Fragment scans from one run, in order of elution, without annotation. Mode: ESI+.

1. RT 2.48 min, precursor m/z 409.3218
111.0401:63 / 115.0747:95 / 124.0327:73 / 137.0558:67 / 145.0443:78 / 227.9292:91 / 248.0870:73 / 250.1629:62 / 255.0902:67 / 261.1160:62 / 261.1578:67 / 263.7043:78 / 267.0852:76 / 281.9225:65 / 282.1597:71 / 306.1494:67 / 316.0426:68 / 320.1201:78 / 324.0482:75 / 341.2451:92 / 345.1192:100 / 359.1128:65 / 363.0489:87 / 364.9280:97 / 391.2136:70 / 402.1833:76 / 404.7973:65 / 406.7172:97

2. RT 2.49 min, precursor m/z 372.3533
133.0783:54 / 158.0691:48 / 177.1026:46 / 182.0810:57 / 189.1234:57 / 193.0927:47 / 194.9997:67 / 198.8867:43 / 218.9825:44 / 221.1373:86 / 222.1386:66 / 265.2511:52 / 270.1769:71 / 279.0632:89 / 280.1678:53 / 282.2065:43 / 282.8353:67 / 286.8989:46 / 308.8990:49 / 309.1823:59 / 312.0966:59 / 324.0339:51 / 327.2115:73 / 331.9291:53 / 338.9663:62 / 340.6646:100 / 345.1747:46 / 356.1138:53

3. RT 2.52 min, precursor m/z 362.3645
167.0698:78 / 187.0576:69 / 189.0277:70 / 201.1408:59 / 215.0430:67 / 231.1640:48 / 233.0749:81 / 250.0654:83 / 250.1629:98 / 254.1124:85 / 277.7252:56 / 281.1779:63 / 286.9394:81 / 290.2249:70 / 303.0655:76 / 305.1058:63 / 307.8542:69 / 318.0656:70 / 323.0389:67 / 325.1488:37 / 330.8968:56 / 337.0457:61 / 343.2366:63 / 345.0083:74 / 345.1454:83 / 345.2560:100 / 357.3240:44 / 359.1091:41

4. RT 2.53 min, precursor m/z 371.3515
84.9402:43 / 97.0788:47 / 117.1546:64 / 125.0943:32 / 129.0555:39 / 133.0815:100 / 139.9479:44 / 151.0369:48 / 159.0364:48 / 208.0598:31 / 213.1536:40 / 220.1208:33 / 225.0934:41 / 241.0794:38 / 248.9875:37 / 258.0546:39 / 263.0780:39 / 265.1638:38 / 278.0605:43 / 283.0564:52 / 303.2667:44 / 323.1429:45 / 326.1796:40 / 327.1979:37 / 332.9743:38 / 343.7126:29 / 369.1453:53 / 369.1865:40

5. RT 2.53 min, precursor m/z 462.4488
122.1431:39 / 129.0917:36 / 171.1167:30 / 176.1032:32 / 221.0606:32 / 230.8980:37 / 231.0674:23 / 234.0898:24 / 263.1264:37 / 263.8952:42 / 265.1346:27 / 295.1714:36 / 299.6840:21 / 306.1217:27 / 310.8853:25 / 315.2757:23 / 337.2031:21 / 350.1427:30 / 351.0332:22 / 355.0335:21 / 357.2077:21 / 374.9359:28 / 380.2291:28 / 397.2111:33 / 445.1829:24 / 445.2688:100 / 446.2581:82 / 447.2635:27

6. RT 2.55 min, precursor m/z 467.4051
120.1567:80 / 123.0553:94 / 129.1008:75 / 140.0351:69 / 143.1177:66 / 155.0716:70 / 165.0495:83 / 188.8337:67 / 190.1265:86 / 201.1157:64 / 209.1405:63 / 217.9740:75 / 276.7317:86 / 283.1583:97 / 285.1158:69 / 307.0766:66 / 310.1001:81 / 318.1371:67 / 333.0762:72 / 353.2513:66 / 355.2250:69 / 391.8126:83 / 411.1923:69 / 411.6524:100 / 437.6957:80 / 456.2040:69 / 458.2463:83 / 465.4516:84

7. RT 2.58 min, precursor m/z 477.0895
92.9207:89 / 114.1012:57 / 129.1004:55 / 205.0482:75 / 207.1392:63 / 208.1054:74 / 251.1519:66 / 267.0688:58 / 285.0547:95 / 290.0823:58 / 313.2575:80 / 324.1375:60 / 339.1456:68 / 344.6829:100 / 349.2343:80 / 368.1582:85 / 375.0509:68 / 378.1246:68 / 386.0356:58 / 404.6529:69 / 425.8411:82 / 426.0424:86 / 426.0711:95 / 469.8957:75 / 474.1799:69 / 475.0772:63 / 475.1162:62 / 475.3331:60

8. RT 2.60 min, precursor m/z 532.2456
129.0079:82 / 141.0965:61 / 142.1099:57 / 171.1199:64 / 184.0814:68 / 186.1241:67 / 228.0974:66 / 240.1321:61 / 246.1819:63 / 257.1965:67 / 275.0819:61 / 294.0475:78 / 335.2034:61 / 356.2226:70 / 383.0936:63 / 383.1481:62 / 389.1736:61 / 404.1329:64 / 406.2276:61 / 438.2613:100 / 442.7256:67 / 467.7934:59 / 499.3282:63 / 511.0050:61 / 514.9077:62 / 522.7941:72 / 529.8148:62 / 530.2271:67

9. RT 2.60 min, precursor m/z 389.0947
110.0695:48 / 111.0757:54 / 129.0963:47 / 159.1115:52 / 172.1070:61 / 179.1394:51 / 189.0878:54 / 200.9151:54 / 235.0708:52 / 239.0628:48 / 251.0732:54 / 253.0919:51 / 253.1426:61 / 269.0933:55 / 272.1986:57 / 298.1321:51 / 335.1924:57 / 355.0631:49 / 355.6858:51 / 357.1396:84 / 380.8342:66 / 384.4497:100 / 384.4742:67 / 384.7157:85 / 384.9646:85 / 386.1804:80 / 387.1109:48 / 387.2134:53

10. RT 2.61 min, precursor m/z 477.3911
143.1174:55 / 154.0571:44 / 169.0482:40 / 222.1266:43 / 229.0691:54 / 251.1489:41 / 291.1034:40 / 295.0946:58 / 323.2355:48 / 345.1746:40 / 369.1975:56 / 373.0615:55 / 380.2301:100 / 380.7293:51 / 382.9573:43 / 383.8495:70 / 387.2643:40 / 389.2717:53 / 395.1037:46 / 414.1788:47 / 414.2355:47 / 438.6988:57 / 440.1879:57 / 448.7160:51 / 454.2885:51 / 463.2598:72 / 474.5355:49 / 475.3550:44

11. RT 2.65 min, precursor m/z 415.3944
89.0583:57 / 104.1024:54 / 129.0666:55 / 131.0681:72 / 133.0529:62 / 133.0820:47 / 150.0527:89 / 163.9491:69 / 166.0578:50 / 177.1106:100 / 203.0758:51 / 211.0146:54 / 211.0898:57 / 221.1391:82 / 222.1492:55 / 224.0553:72 / 283.1697:50 / 300.1935:66 / 302.9786:65 / 310.1905:61 / 327.1998:57 / 337.2061:62 / 350.2017:73 / 356.2186:62 / 377.2042:55 / 393.2388:72 / 413.2193:64 / 413.4661:51

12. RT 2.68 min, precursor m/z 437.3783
95.0834:39 / 102.0500:47 / 106.0402:46 / 126.0910:40 / 130.0950:40 / 165.0595:40 / 194.0617:43 / 211.0698:43 / 222.0733:40 / 227.1638:47 / 234.1140:42 / 254.0965:55 / 257.0644:50 / 261.0677:46 / 314.7669:51 / 315.1694:44 / 343.0818:60 / 357.1397:45 / 376.9766:40 / 400.9712:55 / 401.0748:40 / 419.1626:48 / 430.7294:58 / 431.2209:98 / 434.7610:58 / 434.8357:50 / 434.9641:51 / 435.2498:100

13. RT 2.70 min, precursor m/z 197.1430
95.0524:69 / 144.1095:90 / 153.0463:100 / 154.0695:94 / 158.9610:90 / 163.1351:33 / 181.1238:81 / 182.8067:44 / 195.0998:69

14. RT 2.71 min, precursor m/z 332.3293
76.9246:8 / 91.0201:7 / 105.8784:7 / 114.1013:6 / 118.0674:6 / 132.1001:11 / 145.0522:6 / 161.0981:8 / 172.8676:8 / 173.1277:100 / 174.1300:10 / 197.1116:6 / 201.1223:69 / 202.1247:6 / 202.1467:6 / 211.1710:7 / 212.9618:6 / 219.1252:6 / 220.1295:6 / 234.1201:6 / 237.0857:6 / 245.1853:15 / 259.8571:6 / 271.1417:6 / 277.1308:6 / 302.1034:6 / 312.0545:6 / 328.1769:6

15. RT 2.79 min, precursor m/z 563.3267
125.9079:84 / 131.0591:72 / 137.0767:69 / 155.0669:73 / 169.1337:67 / 188.9866:91 / 254.1219:72 / 261.1321:81 / 288.1541:67 / 291.0832:78 / 303.0829:66 / 336.9837:100 / 347.1591:80 / 350.1574:81 / 353.2247:69 / 447.2211:81 / 477.2225:89 / 477.5486:88 / 482.0597:78 / 488.0547:72 / 526.2851:69 / 527.5640:94 / 543.2902:92 / 543.3381:84 / 560.3191:80 / 560.8137:98 / 561.0870:97 / 561.1577:70

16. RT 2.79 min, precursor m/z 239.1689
124.1369:44 / 128.0559:46 / 129.0690:26 / 145.0689:64 / 153.8769:46 / 161.0905:34 / 175.0774:44 / 180.1022:45 / 186.8563:20 / 189.0884:48 / 197.1116:47 / 219.1007:100 / 223.1421:45 / 237.1196:52 / 237.1868:40

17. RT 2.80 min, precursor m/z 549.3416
155.0813:59 / 190.8871:65 / 198.0402:49 / 207.1079:66 / 238.0518:76 / 245.0438:55 / 270.9002:72 / 279.1430:46 / 299.1639:53 / 320.0845:46 / 331.1140:100 / 340.0626:46 / 347.1553:50 / 371.1310:57 / 392.1273:51 / 393.1327:59 / 416.2021:50 / 425.0986:66 / 428.2964:59 / 498.1597:49 / 508.9742:51 / 510.4701:53 / 511.3156:55 / 526.9929:57 / 527.4863:74 / 546.1663:80 / 547.1229:61 / 547.3714:55

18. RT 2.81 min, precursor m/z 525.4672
129.0983:26 / 146.1036:22 / 151.0372:31 / 160.0742:23 / 169.0689:30 / 175.0773:32 / 181.0460:67 / 200.0501:23 / 202.1523:29 / 210.0764:22 / 211.0639:33 / 219.1012:100 / 220.0945:26 / 237.1131:25 / 255.0774:37 / 281.1344:27 / 297.0714:21 / 302.0582:21 / 316.1768:24 / 325.0876:23 / 340.1982:21 / 372.1166:23 / 419.2153:25 / 427.6910:26 / 432.9538:22 / 507.1753:22 / 507.2202:30 / 513.3962:23

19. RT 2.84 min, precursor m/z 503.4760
107.0652:30 / 129.1074:26 / 131.0614:25 / 133.0862:100 / 149.9554:24 / 159.0664:24 / 177.1104:74 / 197.0278:28 / 221.1347:43 / 245.9292:26 / 262.0364:24 / 266.1772:29 / 283.1777:24 / 291.1070:24 / 316.9701:28 / 327.2152:24 / 340.7675:29 / 351.0628:24 / 376.2352:30 / 380.1668:32 / 387.7227:32 / 459.2762:40 / 460.7665:44 / 472.0769:38 / 497.4760:34 / 499.5464:28 / 501.2466:28 / 501.2778:25

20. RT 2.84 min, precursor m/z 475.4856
110.0694:56 / 129.0961:48 / 155.0789:48 / 165.0902:64 / 169.0457:63 / 183.1081:48 / 190.0852:79 / 201.0506:66 / 220.1265:68 / 222.1238:77 / 233.0921:94 / 247.1351:53 / 254.1187:56 / 267.1536:52 / 268.1725:66 / 330.2709:81 / 344.1773:53 / 362.8139:74 / 377.1119:56 / 385.1177:84 / 403.2256:48 / 413.2670:68 / 426.1742:52 / 434.8980:48 / 441.2032:63 / 459.2856:58 / 468.9089:77 / 473.6952:100

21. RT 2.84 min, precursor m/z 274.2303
113.0939:67 / 114.0142:62 / 145.0090:81 / 151.0735:87 / 161.1057:94 / 162.0010:100 / 177.1106:71 / 185.0221:57 / 199.0917:49 / 210.0621:52 / 214.1598:90 / 216.1562:54 / 235.0282:76 / 241.1342:84 / 252.0896:40 / 254.1187:65 / 257.2559:51 / 272.1889:41 / 272.2119:63

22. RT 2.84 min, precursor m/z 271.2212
107.9627:56 / 130.0451:69 / 145.0138:54 / 160.1272:59 / 176.1004:51 / 180.9604:97 / 186.9951:42 / 189.0961:63 / 193.1176:58 / 209.1086:58 / 210.9658:85 / 213.1186:95 / 217.0816:69 / 217.1109:56 / 229.0813:49 / 231.0461:58 / 233.0678:95 / 249.1223:100 / 251.1292:73 / 256.1624:76 / 257.2176:51 / 259.0751:56 / 269.0628:73 / 269.1329:56 / 269.1640:68

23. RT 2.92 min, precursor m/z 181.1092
78.0719:63 / 93.1279:70 / 108.0174:39 / 110.0359:56 / 119.0791:46 / 133.0070:43 / 134.1039:53 / 138.0311:67 / 140.9475:46 / 141.9551:100 / 142.9651:43 / 153.0510:56 / 156.1361:49 / 159.9584:24 / 165.0874:48 / 173.0034:29

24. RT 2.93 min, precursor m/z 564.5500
110.0756:13 / 131.0660:13 / 133.0857:12 / 134.0925:15 / 145.0426:13 / 147.0722:13 / 168.0744:13 / 177.1097:38 / 185.1061:13 / 209.9641:14 / 219.1238:15 / 231.1156:15 / 266.1593:16 / 290.0250:14 / 370.2767:12 / 415.2488:12 / 452.5516:13 / 459.2747:18 / 490.9603:14 / 503.1061:13 / 547.3331:100 / 547.4134:16 / 548.3425:28 / 549.3367:14 / 549.3444:13 / 561.9500:16 / 562.5256:14 / 562.7002:15

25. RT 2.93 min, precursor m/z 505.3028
95.1028:58 / 113.0643:68 / 130.0375:57 / 137.0907:54 / 154.0547:57 / 156.1064:86 / 163.1706:67 / 179.0303:53 / 191.1401:59 / 209.1519:72 / 210.1533:100 / 213.1796:66 / 236.1033:53 / 237.0061:66 / 243.2405:59 / 246.1414:70 / 251.1238:84 / 299.0882:58 / 395.0287:56 / 412.1163:68 / 432.4491:56 / 443.1744:71 / 465.3996:65 / 483.5156:95 / 496.0259:78 / 497.4894:85 / 498.2975:62 / 502.6019:65

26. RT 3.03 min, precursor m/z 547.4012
123.0375:64 / 124.0283:85 / 137.0185:53 / 200.1459:56 / 201.1126:55 / 212.1089:77 / 229.1234:53 / 240.0608:55 / 267.1541:100 / 323.1355:60 / 330.2999:64 / 358.1859:60 / 367.2123:56 / 419.1911:60 / 427.0825:55 / 455.1246:53 / 468.7409:53 / 504.6827:95 / 510.2903:66 / 526.9813:60 / 531.6807:73 / 539.0793:89 / 542.2950:53 / 542.7167:78 / 544.0386:78 / 544.2057:63 / 544.2777:58 / 545.7200:82

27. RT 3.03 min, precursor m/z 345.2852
94.0405:54 / 111.0422:42 / 112.0826:38 / 117.0900:34 / 129.0548:48 / 129.9680:40 / 133.0600:50 / 137.0552:100 / 138.0614:35 / 139.0665:39 / 147.0119:42 / 152.1834:38 / 163.0736:77 / 181.0486:69 / 183.1054:46 / 189.0817:39 / 191.0328:34 / 226.0466:39 / 234.0714:37 / 235.1106:38 / 272.0379:37 / 275.1481:35 / 295.1310:62 / 312.1037:42 / 315.0812:39 / 328.1661:48 / 343.0929:74 / 343.1743:40

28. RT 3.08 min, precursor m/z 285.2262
98.9700:47 / 113.0876:63 / 114.0928:61 / 138.0616:95 / 147.1108:100 / 165.0620:65 / 181.0032:79 / 183.0973:58 / 184.0571:79 / 193.1231:79 / 193.9924:47 / 222.8004:67 / 225.9987:67 / 243.0574:91 / 247.2414:56 / 256.1783:67 / 266.0813:72 / 266.1430:51 / 267.2023:49 / 268.9942:72 / 282.0394:26 / 283.1256:77 / 283.1407:54 / 283.1479:91

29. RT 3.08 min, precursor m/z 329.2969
101.9234:59 / 131.0546:62 / 151.0636:50 / 158.9936:53 / 166.0862:57 / 177.1158:63 / 188.0983:63 / 197.0976:50 / 210.1024:49 / 214.0753:56 / 214.1073:51 / 232.1258:57 / 239.2259:49 / 241.1286:70 / 243.1629:70 / 254.1440:49 / 265.1571:57 / 276.1568:66 / 281.1345:57 / 284.1117:51 / 285.1624:70 / 286.2826:57 / 293.2019:100 / 302.1378:58 / 309.1753:65 / 311.1154:51 / 318.1898:63 / 318.6940:65

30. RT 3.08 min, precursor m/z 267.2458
131.0842:70 / 146.8792:67 / 154.1139:54 / 169.0948:49 / 173.0585:54 / 173.1266:46 / 176.9967:32 / 193.0374:61 / 201.0477:91 / 209.1114:55 / 218.7441:9 / 219.1003:30 / 222.1593:46 / 223.1332:68 / 225.1261:93 / 225.8581:35 / 231.1670:65 / 238.2697:36 / 245.2618:81 / 249.0689:64 / 249.1442:70 / 251.1962:64 / 251.2751:30 / 253.9696:32 / 258.0544:13 / 261.9204:70 / 265.1343:52 / 265.1542:100

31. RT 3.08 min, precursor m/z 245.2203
102.8879:70 / 123.8421:85 / 125.0898:74 / 129.0508:72 / 135.0759:66 / 150.1040:75 / 183.0973:59 / 198.1690:61 / 205.0740:64 / 207.1422:74 / 208.0855:41 / 214.0840:61 / 217.0845:72 / 221.1481:89 / 225.0186:64 / 229.1174:100

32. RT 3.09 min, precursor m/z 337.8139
133.0799:40 / 133.8599:23 / 166.0785:28 / 177.1105:28 / 188.1123:26 / 189.0413:33 / 196.0821:39 / 203.9272:40 / 210.1226:26 / 227.1038:33 / 232.1258:31 / 233.0708:26 / 239.1582:24 / 254.1472:43 / 258.1183:26 / 267.1600:27 / 278.9767:28 / 279.1778:30 / 288.7420:26 / 318.2093:36 / 323.1140:28 / 329.1843:100 / 329.6817:94 / 329.9057:32 / 330.2003:57

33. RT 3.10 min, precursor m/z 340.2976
123.0487:59 / 144.0739:79 / 145.9765:50 / 150.9808:66 / 151.0419:57 / 161.0933:53 / 163.0819:60 / 165.0981:85 / 171.1507:71 / 181.0491:53 / 182.0706:60 / 204.1266:79 / 205.0202:65 / 232.0244:54 / 234.9310:68 / 238.9895:56 / 254.0367:69 / 262.9782:53 / 270.0106:72 / 279.1734:57 / 285.0756:57 / 296.0886:100 / 301.0672:60 / 305.2106:65 / 307.0209:53 / 329.1792:74 / 331.1218:60 / 338.1761:62

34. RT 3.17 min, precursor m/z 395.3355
105.0652:40 / 123.0442:47 / 145.1242:53 / 167.0648:46 / 181.0409:37 / 183.0248:46 / 189.0415:39 / 191.0055:35 / 205.0742:40 / 208.0972:50 / 211.0931:37 / 211.1625:35 / 219.0416:56 / 224.1213:38 / 226.0737:35 / 228.1999:49 / 261.1227:42 / 281.0581:57 / 289.0974:36 / 304.1545:39 / 319.8676:42 / 353.1106:49 / 354.0445:53 / 363.1933:34 / 370.1736:61 / 370.6830:41 / 377.1725:59 / 393.1859:100

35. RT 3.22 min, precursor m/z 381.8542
125.0498:23 / 133.0885:21 / 152.9946:26 / 161.0603:20 / 161.8137:25 / 187.0360:20 / 199.1199:22 / 205.0884:19 / 210.0796:23 / 210.1111:22 / 217.1081:19 / 232.1333:26 / 233.1409:27 / 254.1443:48 / 263.1458:25 / 265.1671:22 / 298.6790:25 / 314.2096:21 / 319.0777:19 / 322.0707:22 / 338.6772:36 / 358.2200:21 / 362.2269:23 / 362.7232:24 / 370.7321:35 / 373.2113:100 / 373.7183:27 / 379.7144:20

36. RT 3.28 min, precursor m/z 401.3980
149.1379:12 / 188.1152:14 / 196.0822:12 / 210.1141:45 / 229.1567:12 / 232.1242:13 / 254.1284:14 / 265.0083:11 / 276.1591:12 / 287.6815:12 / 298.1682:14 / 318.0943:12 / 325.1705:12 / 335.7322:16 / 373.2118:12 / 373.7078:12 / 384.2339:40 / 384.7346:14 / 392.7512:48 / 393.2526:23 / 393.7407:12 / 395.1872:15 / 395.2266:100 / 395.2635:15 / 395.7290:24 / 396.2290:27 / 396.8820:14 / 399.2600:12

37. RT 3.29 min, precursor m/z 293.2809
119.0858:17 / 129.1549:18 / 137.0418:18 / 140.1033:17 / 141.1084:20 / 160.1307:68 / 162.0415:15 / 163.0995:14 / 194.1061:22 / 213.1593:14 / 219.9938:20 / 227.0770:23 / 233.1456:100 / 233.1712:16 / 234.1506:18 / 234.1703:17 / 235.1015:15 / 236.1431:22 / 237.0858:16 / 240.0084:14 / 247.0633:15 / 253.0795:24 / 260.8654:14 / 273.2209:41 / 275.2010:23 / 277.2116:16 / 290.8389:15 / 291.1400:36

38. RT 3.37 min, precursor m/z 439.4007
133.0823:60 / 155.0938:22 / 166.0897:63 / 177.1111:29 / 188.0995:51 / 199.1198:20 / 199.1451:20 / 210.1115:61 / 221.1382:40 / 232.1245:58 / 251.1428:24 / 254.1416:52 / 276.1492:20 / 287.1432:20 / 287.1732:45 / 298.1639:35 / 351.6970:21 / 364.2216:20 / 382.1093:22 / 393.2197:27 / 397.2348:22 / 417.2483:24 / 428.2621:78 / 428.7579:64 / 436.7767:100 / 437.2719:91 / 437.7741:40

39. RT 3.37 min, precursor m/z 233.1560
115.0471:65 / 175.1407:100 / 179.1156:84 / 189.0305:98 / 190.9586:98 / 192.1815:84 / 193.1122:74 / 193.1315:49 / 193.9925:95 / 210.1026:58 / 218.1208:86 / 231.1641:35

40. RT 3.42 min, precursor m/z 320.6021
111.0421:63 / 130.0382:65 / 148.1648:68 / 173.0584:88 / 173.9312:65 / 181.0539:85 / 189.0357:65 / 192.9018:65 / 223.0528:78 / 223.1330:72 / 225.1110:58 / 234.0803:53 / 237.0395:60 / 239.0965:40 / 243.0448:47 / 251.0888:78 / 259.1485:50 / 263.1260:47 / 265.1537:43 / 279.2159:72 / 282.0191:80 / 302.9129:62 / 305.1756:62 / 308.1054:43 / 313.1730:92 / 313.8282:100 / 318.1505:67 / 318.2144:70

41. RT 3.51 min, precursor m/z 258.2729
105.0651:64 / 147.0721:76 / 155.1012:83 / 161.1713:70 / 166.0683:88 / 169.9836:64 / 170.0951:49 / 171.0775:58 / 184.0815:88 / 187.1747:68 / 187.9977:59 / 213.1334:98 / 215.1433:95 / 216.1386:58 / 223.1243:100 / 224.0467:90 / 241.1534:25 / 243.1164:80 / 243.1705:68

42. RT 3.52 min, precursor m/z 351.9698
124.0815:68 / 134.0898:58 / 144.0774:70 / 155.0962:58 / 156.9554:61 / 164.9266:62 / 166.0914:61 / 177.1118:61 / 204.0609:68 / 207.0678:75 / 209.1317:59 / 225.0127:61 / 229.1476:75 / 235.0893:100 / 262.1105:68 / 262.9133:61 / 264.1763:71 / 277.1055:76 / 277.1420:61 / 281.6887:68 / 283.1634:61 / 287.0810:71 / 289.8827:63 / 291.9019:58 / 299.2500:80 / 311.1448:61 / 313.3388:63 / 349.1491:58

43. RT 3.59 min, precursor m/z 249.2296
129.0080:100 / 132.9498:92 / 170.0199:75 / 176.0662:81 / 187.0768:98 / 212.9793:77 / 215.0927:85 / 226.9721:73 / 232.0756:79 / 247.0914:50 / 247.1258:77

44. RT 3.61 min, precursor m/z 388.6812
130.0429:42 / 133.0834:54 / 135.0783:41 / 144.0745:100 / 146.0701:50 / 146.0966:56 / 152.0558:42 / 174.0732:48 / 177.1226:41 / 178.1077:82 / 193.9869:44 / 199.1243:48 / 210.1141:41 / 221.1387:48 / 228.1186:41 / 233.1317:41 / 235.7963:59 / 236.1217:47 / 243.1568:41 / 259.0743:41 / 263.1389:44 / 265.1388:44 / 277.0957:48 / 277.8050:49 / 326.0645:41 / 349.7778:51 / 372.1957:50 / 386.8902:50

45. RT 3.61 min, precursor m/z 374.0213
133.0815:44 / 135.0690:21 / 143.9233:26 / 146.0918:32 / 155.0863:35 / 165.0672:37 / 168.1054:24 / 177.1102:26 / 187.0686:22 / 199.0945:24 / 199.1213:28 / 205.1226:21 / 211.1653:24 / 212.9647:19 / 221.1308:100 / 243.1010:22 / 243.1444:26 / 297.2123:25 / 318.0445:33 / 319.2095:20 / 331.0309:22 / 341.1387:28 / 341.1865:25 / 342.0839:27 / 343.1483:21 / 344.6723:35 / 371.9481:21 / 372.2744:24

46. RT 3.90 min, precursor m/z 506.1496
102.0640:34 / 107.0568:38 / 133.0852:88 / 134.1108:36 / 149.0356:34 / 155.0970:46 / 177.1069:53 / 191.0655:32 / 199.0717:31 / 199.1251:60 / 221.1385:99 / 239.8354:38 / 243.1468:42 / 247.1348:33 / 252.1524:42 / 259.1676:32 / 265.0693:33 / 265.0920:34 / 265.1662:100 / 276.1619:72 / 287.1750:36 / 311.9943:37 / 365.1632:34 / 470.7715:37 / 471.1472:36 / 482.5222:37 / 489.0084:31 / 503.9408:35

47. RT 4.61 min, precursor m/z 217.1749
125.0142:56 / 158.9661:66 / 174.9919:76 / 176.0741:100 / 177.0898:66 / 182.9736:66 / 185.0655:83 / 192.9988:81 / 215.0811:49

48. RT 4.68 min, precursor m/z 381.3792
132.0977:62 / 142.0247:96 / 145.0954:62 / 163.0284:71 / 178.0812:75 / 193.8567:56 / 198.0599:91 / 209.1490:71 / 236.9357:36 / 257.1284:85 / 272.1069:100 / 280.1947:71 / 292.9569:65 / 295.1988:64 / 296.0540:53 / 296.1396:65 / 302.1450:67 / 319.9672:56 / 337.2433:58 / 338.1757:80 / 342.2459:65 / 351.0779:56 / 355.0447:69 / 358.0543:40 / 361.2278:55 / 379.1589:40 / 379.2015:85 / 379.2480:84

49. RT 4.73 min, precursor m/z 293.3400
108.0911:53 / 120.0826:40 / 123.0730:48 / 146.8867:48 / 151.1080:55 / 159.0817:42 / 160.1301:92 / 161.1351:100 / 171.1353:45 / 183.0358:44 / 195.0223:36 / 210.9343:41 / 232.1153:32 / 235.1232:59 / 238.1013:29 / 246.1262:27 / 248.1188:51 / 253.1083:19 / 275.1981:40 / 277.2219:52 / 291.1075:46 / 291.1924:30

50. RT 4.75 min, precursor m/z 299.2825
93.0169:5 / 111.0320:27 / 119.1446:31 / 133.9753:12 / 156.9531:26 / 174.1994:34 / 207.0526:50 / 233.2323:32 / 239.7653:22 / 240.2284:100 / 240.2524:26 / 240.9159:19 / 241.2404:25 / 243.1416:31 / 255.2338:23 / 260.9461:36 / 262.0627:20 / 262.7299:12 / 263.1848:29 / 269.1188:44 / 280.1984:21 / 282.1970:45

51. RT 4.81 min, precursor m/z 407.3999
125.0899:38 / 137.1258:28 / 178.1237:37 / 187.1149:29 / 195.1110:36 / 214.9002:33 / 215.1255:100 / 216.7916:24 / 217.0407:33 / 221.1316:40 / 227.0531:33 / 235.0650:24 / 245.1841:35 / 257.9843:28 / 270.9725:33 / 271.1625:25 / 314.1779:28 / 317.8388:29 / 319.1136:32 / 343.1816:23 / 346.1590:32 / 346.9517:31 / 351.2905:24 / 360.9972:28 / 363.9635:24 / 387.2647:25 / 389.3664:27 / 405.3744:49

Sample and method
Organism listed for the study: Homo sapiens
Acquired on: maXis
Data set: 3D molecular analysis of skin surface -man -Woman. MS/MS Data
